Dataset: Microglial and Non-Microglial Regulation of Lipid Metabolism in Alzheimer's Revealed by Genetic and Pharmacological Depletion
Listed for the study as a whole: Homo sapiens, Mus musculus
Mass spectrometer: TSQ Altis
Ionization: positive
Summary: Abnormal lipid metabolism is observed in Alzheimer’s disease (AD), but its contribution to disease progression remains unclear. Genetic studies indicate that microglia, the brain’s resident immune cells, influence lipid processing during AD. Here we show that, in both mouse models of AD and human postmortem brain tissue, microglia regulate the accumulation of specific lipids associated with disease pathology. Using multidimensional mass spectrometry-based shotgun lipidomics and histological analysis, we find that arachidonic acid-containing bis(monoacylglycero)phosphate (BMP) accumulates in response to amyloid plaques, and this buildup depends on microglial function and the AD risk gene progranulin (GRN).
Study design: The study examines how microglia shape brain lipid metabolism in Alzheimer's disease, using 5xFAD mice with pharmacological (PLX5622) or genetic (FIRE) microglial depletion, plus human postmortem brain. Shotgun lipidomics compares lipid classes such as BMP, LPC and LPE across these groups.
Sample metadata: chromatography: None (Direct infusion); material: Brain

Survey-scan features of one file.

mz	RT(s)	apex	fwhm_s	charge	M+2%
861.9	344	1.5e5	8	-	-
996.2	345	2.3e5	21	-	-
867.0	345	2.2e5	20	-	-
963.7	345	2.0e5	20	-	-
691.8	345	1.6e5	6	-	-
662.5	346	2.3e5	24	-	-
940.0	346	2.2e5	14	-	-
729.4	346	2.1e5	26	-	-
727.8	346	2.1e5	11	-	-
976.8	346	2.1e5	8	-	-
919.8	346	2.0e5	4	-	-
974.9	346	1.9e5	22	-	-
995.1	346	1.8e5	24	-	-
949.4	346	1.5e5	11	-	-
905.1	346	1.5e5	11	-	-
719.9	347	2.4e5	11	-	-
994.7	347	2.1e5	8	-	-
991.9	347	1.8e5	9	-	-
879.9	347	2.2e5	11	-	-
918.8	347	2.1e5	10	-	-
942.9	347	2.0e5	24	-	-
627.8	347	1.6e5	6	-	-
615.8	348	2.1e5	5	-	-
881.9	348	1.7e5	5	-	-
614.7	349	2.2e5	14	-	-
616.7	349	2.1e5	12	-	-
678.2	349	2.0e5	16	-	-
907.1	349	1.7e5	22	-	-
927.2	349	1.6e5	12	-	-
990.5	350	2.4e5	16	-	-
752.0	350	2.2e5	14	-	-
689.0	350	1.8e5	10	-	-
937.7	351	2.3e5	5	-	-
654.9	352	2.4e5	19	-	-
611.8	352	2.0e5	26	-	-
612.2	352	2.0e5	21	-	-
678.7	352	1.4e5	5	-	-
658.4	352	2.3e5	15	-	-
979.4	352	2.2e5	20	-	-
602.6	352	2.1e5	6	-	-
702.2	352	2.1e5	9	-	-
871.0	352	2.0e5	4	-	-
995.9	352	1.8e5	26	-	-
845.0	353	2.4e5	16	-	-
728.5	353	2.3e5	8	-	-
973.4	353	2.1e5	13	-	-
926.0	353	2.1e5	18	-	-
975.3	353	1.9e5	5	-	-
906.1	353	1.5e5	6	-	-
628.3	354	2.3e5	14	-	-
917.4	354	2.2e5	11	-	-
893.2	354	2.1e5	10	-	-
926.9	354	2.1e5	5	-	-
676.9	354	2.0e5	3	-	-
673.9	354	1.7e5	8	-	-
614.1	355	2.4e5	15	-	-
877.9	355	1.9e5	10	-	-
920.1	355	1.9e5	8	-	-
668.1	355	1.7e5	7	-	-
977.6	356	2.0e5	20	1	-
964.2	356	1.9e5	18	-	-
648.0	356	2.3e5	5	-	-
965.5	356	2.0e5	18	-	-
993.9	356	1.6e5	7	-	-
843.7	358	2.4e5	6	-	-
675.5	358	2.3e5	4	-	-
630.1	358	2.3e5	19	-	-
699.9	358	1.8e5	5	-	-
615.6	359	2.1e5	9	-	-
714.9	359	1.8e5	20	-	-
772.9	360	2.4e5	8	-	-
626.6	360	2.2e5	6	-	-
951.8	360	2.2e5	3	-	-
677.9	360	1.7e5	7	-	-
881.9	360	1.2e5	9	-	-
954.1	360	1.9e5	9	-	-
727.2	360	1.7e5	7	-	-
975.3	360	1.6e5	10	-	-
873.8	362	2.3e5	18	-	-
868.0	362	2.1e5	6	-	-
674.4	362	2.1e5	10	-	-
925.8	362	1.8e5	4	-	-
665.4	363	2.3e5	8	-	-
671.9	363	1.8e5	14	-	-
620.4	364	2.3e5	55	-	-
977.6	364	2.2e5	17	-	-
716.1	364	2.2e5	14	-	-
632.8	364	2.4e5	12	-	-
894.0	364	2.2e5	6	-	-
655.6	364	1.8e5	9	-	-
896.9	364	1.3e5	4	-	-
664.4	365	2.4e5	25	-	-
926.8	365	2.4e5	4	-	-
614.5	365	2.3e5	10	-	-
719.4	365	2.3e5	14	-	-
906.2	365	2.1e5	9	-	-
958.2	365	1.8e5	11	-	-
981.1	365	1.0e5	6	-	-
912.9	366	2.3e5	6	-	-
950.2	366	2.1e5	6	-	-
920.9	366	2.1e5	6	-	-
994.5	366	2.0e5	35	-	-
757.0	367	2.4e5	8	-	-
934.2	367	2.3e5	8	-	-
872.2	367	2.0e5	6	-	-
960.4	367	2.0e5	12	-	-
994.3	367	1.9e5	23	-	-
643.4	368	2.4e5	26	-	-
974.1	368	1.9e5	6	-	-
726.0	368	1.9e5	5	-	-
773.8	368	2.2e5	12	-	-
923.8	368	2.1e5	14	1	-
922.2	369	2.3e5	10	-	-
903.2	369	2.2e5	16	-	-
690.0	369	2.2e5	14	-	-
634.7	369	1.8e5	7	-	-
955.8	370	2.3e5	18	-	-
729.7	370	2.3e5	19	-	-
668.1	370	2.2e5	13	-	-
937.1	370	2.2e5	13	-	-
647.7	370	2.1e5	9	-	-
728.3	370	2.0e5	11	-	-
958.1	370	1.1e5	5	-	-
938.9	371	2.1e5	12	-	-
736.0	371	2.0e5	7	-	-
614.2	372	2.3e5	10	-	-
975.5	372	2.3e5	45	1	-
986.9	372	2.1e5	26	-	-
719.6	372	2.1e5	34	-	-
661.1	372	2.3e5	10	-	-
979.7	372	2.1e5	18	-	-
676.0	372	1.8e5	12	-	-
949.7	372	1.5e5	7	-	-
657.4	373	2.4e5	25	-	-
888.2	373	1.9e5	6	-	-
978.8	373	1.5e5	10	-	-
997.0	373	1.5e5	8	-	-
719.0	374	2.0e5	14	-	-
940.0	374	1.7e5	15	-	-
969.1	374	1.6e5	11	-	-
927.3	375	2.0e5	11	-	-
657.9	376	2.2e5	8	-	-
656.9	376	2.0e5	11	-	-
907.1	376	1.8e5	3	-	-
949.5	377	2.3e5	25	-	-
720.3	377	2.3e5	22	-	-
609.9	377	2.2e5	16	-	-
995.5	377	2.0e5	30	-	-
895.9	377	1.8e5	14	-	-
957.2	377	1.7e5	13	-	-
878.9	377	1.7e5	4	-	-
630.1	379	2.0e5	8	-	-
995.0	379	1.7e5	9	-	-
618.9	380	2.3e5	6	-	-
955.0	380	1.9e5	15	-	-
953.6	380	2.1e5	8	-	-
936.1	380	2.0e5	8	-	-
971.2	380	1.3e5	11	-	-
938.1	381	2.3e5	4	-	-
624.4	381	2.1e5	50	-	-
886.1	381	2.1e5	13	-	-
908.1	381	2.0e5	6	-	-
984.2	381	1.9e5	4	-	-
627.0	382	2.4e5	15	-	-
650.0	382	2.3e5	12	-	-
951.3	382	1.9e5	8	-	-
615.8	383	2.2e5	12	-	-
995.6	383	2.0e5	16	-	-
943.2	384	2.0e5	6	-	-
660.0	384	2.0e5	7	-	-
980.8	384	1.8e5	11	-	-
913.4	384	2.4e5	13	-	-
678.2	384	2.2e5	19	-	-
728.1	384	1.9e5	7	-	-
902.2	385	2.2e5	6	-	-
678.6	385	2.2e5	36	-	-
919.0	385	1.7e5	4	-	-
744.7	386	2.2e5	13	-	-
897.3	386	2.0e5	8	-	-
672.7	387	2.3e5	10	-	-
845.2	387	2.2e5	18	-	-
618.3	387	2.1e5	12	-	-
619.3	387	2.1e5	10	-	-
656.0	387	1.7e5	8	-	-
941.0	387	1.4e5	5	-	-
649.6	388	2.3e5	9	-	-
829.8	388	2.3e5	22	-	-
980.4	388	2.2e5	17	-	-
933.1	388	2.0e5	12	-	-
998.1	388	1.7e5	12	-	-
992.5	388	2.0e5	34	-	-
836.0	388	1.9e5	6	-	-
972.5	389	2.1e5	33	-	-
975.9	389	1.8e5	11	-	-
970.0	391	2.2e5	30	-	-
981.1	391	1.4e5	3	-	-
674.5	392	2.4e5	12	-	-
616.1	392	2.4e5	4	-	-
927.8	392	2.3e5	6	-	-
658.3	392	2.2e5	36	-	-
913.1	392	1.9e5	4	-	-
715.3	392	2.2e5	42	-	-
938.2	392	2.2e5	4	1	-
954.1	392	2.1e5	18	-	-
893.3	392	2.0e5	7	-	-
894.8	392	1.9e5	6	-	-
600.8	393	2.4e5	17	-	-
907.5	393	2.3e5	13	-	-
977.6	393	2.2e5	21	-	-
955.9	393	2.1e5	22	-	-
857.3	393	2.1e5	8	-	-
916.9	394	2.3e5	16	-	-
949.8	394	1.7e5	14	-	-
993.9	395	2.2e5	11	-	-
908.0	395	2.0e5	6	-	-
955.1	395	2.0e5	14	-	-
646.7	396	2.2e5	22	-	-
648.0	396	2.1e5	12	-	-
950.9	396	2.0e5	20	-	-
624.2	396	1.9e5	9	-	-
939.8	396	1.9e5	9	-	-
663.9	396	1.8e5	7	-	-
917.9	396	1.5e5	8	-	-
615.6	397	2.4e5	16	-	-
656.4	397	2.2e5	16	-	-
960.1	397	1.9e5	5	-	-
982.7	397	1.9e5	22	-	-
871.0	397	1.4e5	6	-	-
689.9	398	2.0e5	29	-	-
650.6	398	1.8e5	7	-	-
611.9	398	1.7e5	9	-	-
912.2	399	2.3e5	6	-	-
919.5	399	2.1e5	16	-	-
653.9	399	1.9e5	8	-	-
976.2	399	1.9e5	8	-	-
668.0	399	1.9e5	8	-	-
942.0	399	1.4e5	7	-	-
703.3	400	2.2e5	13	-	-
699.4	400	2.4e5	4	-	-
619.8	400	2.3e5	21	-	-
729.1	400	2.1e5	19	-	-
949.5	400	1.7e5	6	-	-
972.9	400	1.7e5	13	-	-
988.1	401	2.0e5	6	-	-
985.2	401	2.0e5	18	-	-
972.2	401	1.9e5	18	-	-
920.8	401	1.9e5	4	-	-
980.1	401	1.9e5	20	-	-
602.0	402	2.4e5	6	-	-
733.0	402	2.3e5	6	-	-
990.7	402	2.2e5	7	-	-
629.9	402	2.2e5	10	-	-
728.2	403	1.9e5	10	-	-
975.0	403	1.8e5	4	-	-
929.1	404	2.4e5	6	-	-
621.6	404	2.2e5	21	-	-
924.0	404	1.7e5	13	-	-
923.1	404	1.6e5	6	-	-
663.8	405	2.3e5	10	-	-
940.9	405	2.3e5	6	-	-
984.3	405	2.2e5	21	-	-
613.9	405	2.2e5	8	-	-
969.6	405	2.1e5	6	1	-
906.8	405	1.8e5	9	-	-
916.1	405	1.8e5	6	-	-
884.0	406	1.8e5	6	-	-
917.5	407	2.3e5	23	-	-
662.0	408	2.1e5	7	-	-
873.3	408	2.0e5	19	-	-
977.3	408	1.7e5	13	-	-
968.8	408	2.3e5	8	-	-
895.0	408	2.1e5	5	-	-
620.5	408	2.0e5	11	-	-
822.9	408	1.9e5	5	-	-
635.7	410	2.2e5	11	-	-
900.0	410	1.9e5	11	-	-
632.1	411	2.4e5	15	-	-
657.1	411	2.1e5	14	-	-
914.2	412	2.3e5	11	-	-
869.8	412	2.2e5	8	-	-
954.0	412	1.9e5	8	-	-
653.8	413	2.3e5	7	-	-
903.2	413	2.1e5	9	-	-
941.8	413	2.1e5	6	-	-
955.0	413	1.9e5	4	-	-
867.7	413	1.8e5	11	-	-
690.2	414	2.0e5	6	-	-
949.4	414	1.9e5	10	-	-
984.2	415	2.4e5	6	-	-
686.1	416	1.5e5	5	-	-
971.4	416	1.5e5	9	-	-
